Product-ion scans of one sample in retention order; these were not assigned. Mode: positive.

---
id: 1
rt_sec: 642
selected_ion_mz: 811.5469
mz: [808.685, 513.392, 283.263, 809.686, 557.415, 514.397, 133.086, 499.335, 652.578, 177.110, 149.093, 221.135, 809.577, 249.114, 515.395, 588.340, 210.115, 337.108]
ab: [1000, 906, 835, 684, 506, 391, 360, 290, 288, 235, 229, 214, 212, 201, 189, 174, 157, 152]

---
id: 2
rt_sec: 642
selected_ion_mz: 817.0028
mz: [817.001, 814.528, 813.632, 814.649, 513.392, 814.027, 557.413, 815.029, 652.578, 514.394, 149.092, 558.418, 337.101, 232.129, 499.335, 254.143, 166.089, 634.577]
ab: [1000, 607, 571, 449, 345, 247, 227, 216, 214, 171, 140, 136, 135, 126, 124, 119, 115, 102]

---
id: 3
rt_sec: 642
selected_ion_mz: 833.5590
mz: [513.392, 557.421, 309.275, 833.552, 558.423, 177.113, 652.579, 831.605, 310.280, 365.134, 825.041, 831.672, 175.133, 830.616, 133.083, 829.584, 826.042, 232.122]
ab: [1000, 609, 544, 438, 296, 252, 236, 231, 223, 212, 199, 194, 193, 160, 143, 138, 136, 117]

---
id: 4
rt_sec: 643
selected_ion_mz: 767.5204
mz: [513.393, 283.262, 764.658, 557.420, 765.665, 177.113, 514.397, 767.527, 249.111, 293.138, 284.265, 133.085, 558.422, 188.105, 761.988, 765.527, 232.129, 221.139]
ab: [1000, 997, 845, 579, 550, 398, 367, 355, 271, 255, 238, 229, 182, 164, 154, 143, 143, 105]

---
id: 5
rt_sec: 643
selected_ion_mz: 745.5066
mz: [513.392, 557.420, 309.277, 745.516, 293.138, 514.398, 558.421, 249.110, 743.550, 133.085, 149.092, 177.109, 265.166, 736.988, 276.154, 327.199, 742.569, 521.804]
ab: [1000, 498, 426, 385, 370, 356, 225, 191, 181, 174, 140, 136, 132, 130, 121, 109, 101, 100]

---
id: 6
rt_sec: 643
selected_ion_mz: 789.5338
mz: [513.391, 557.420, 789.532, 309.281, 177.109, 514.396, 787.565, 558.422, 133.088, 249.110, 221.135, 785.613, 785.569, 254.143, 353.211, 199.128, 781.007, 293.150]
ab: [1000, 776, 723, 660, 372, 361, 330, 323, 317, 229, 211, 206, 176, 165, 163, 156, 149, 142]

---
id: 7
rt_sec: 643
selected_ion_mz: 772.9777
mz: [772.978, 769.615, 770.616, 771.000, 770.510, 513.391, 770.000, 557.417, 293.135, 514.401, 249.112, 210.115, 149.094, 177.111, 254.141, 188.101, 761.989, 175.135]
ab: [1000, 939, 811, 394, 353, 349, 291, 253, 208, 200, 172, 166, 157, 145, 135, 104, 103, 99]

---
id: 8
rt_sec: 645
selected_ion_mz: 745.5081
mz: [513.394, 557.418, 309.275, 293.140, 249.110, 514.400, 745.518, 133.084, 337.104, 177.112, 743.542, 166.091, 310.280, 743.577, 558.429, 522.301, 397.382, 188.104]
ab: [1000, 584, 543, 418, 374, 288, 279, 254, 212, 210, 155, 148, 144, 122, 118, 113, 96, 93]

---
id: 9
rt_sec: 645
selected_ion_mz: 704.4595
mz: [513.393, 702.501, 557.418, 701.492, 309.276, 293.138, 249.114, 177.111, 514.394, 133.087, 365.135, 311.290, 188.104, 704.467, 149.097, 294.141, 210.114, 558.420]
ab: [1000, 689, 598, 569, 549, 542, 457, 440, 412, 367, 335, 304, 277, 264, 245, 191, 174, 174]

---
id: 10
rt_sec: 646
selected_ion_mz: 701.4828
mz: [701.491, 513.394, 293.135, 249.111, 309.276, 699.488, 133.085, 557.412, 699.551, 514.394, 149.094, 698.563, 558.421, 221.137, 89.060, 177.107, 311.292, 265.162]
ab: [1000, 762, 513, 428, 421, 416, 358, 347, 294, 264, 237, 233, 230, 229, 227, 194, 183, 170]

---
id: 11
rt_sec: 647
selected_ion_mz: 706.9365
mz: [706.939, 365.135, 703.962, 513.393, 293.136, 311.292, 704.621, 249.110, 703.500, 557.414, 704.535, 514.400, 166.090, 704.964, 177.115, 366.142, 701.382, 657.375]
ab: [1000, 763, 430, 379, 306, 306, 244, 243, 223, 204, 197, 174, 170, 156, 142, 136, 130, 117]

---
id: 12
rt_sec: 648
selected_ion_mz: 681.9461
mz: [365.134, 293.137, 513.394, 366.137, 337.102, 514.391, 557.417, 249.111, 149.098, 681.941, 177.109, 327.199, 679.531, 221.136, 133.084, 338.103, 361.234, 283.176]
ab: [1000, 614, 577, 553, 443, 329, 313, 309, 269, 228, 186, 183, 181, 180, 170, 148, 148, 134]

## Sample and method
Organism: Homo sapiens
Instrument: maXis
Study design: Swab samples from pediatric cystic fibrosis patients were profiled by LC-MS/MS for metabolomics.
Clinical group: pediatric cystic fibrosis
Method: maXis LC-MS/MS
Title: Pediatric CF samples
Keywords: Cystic fibrosis, pediatric
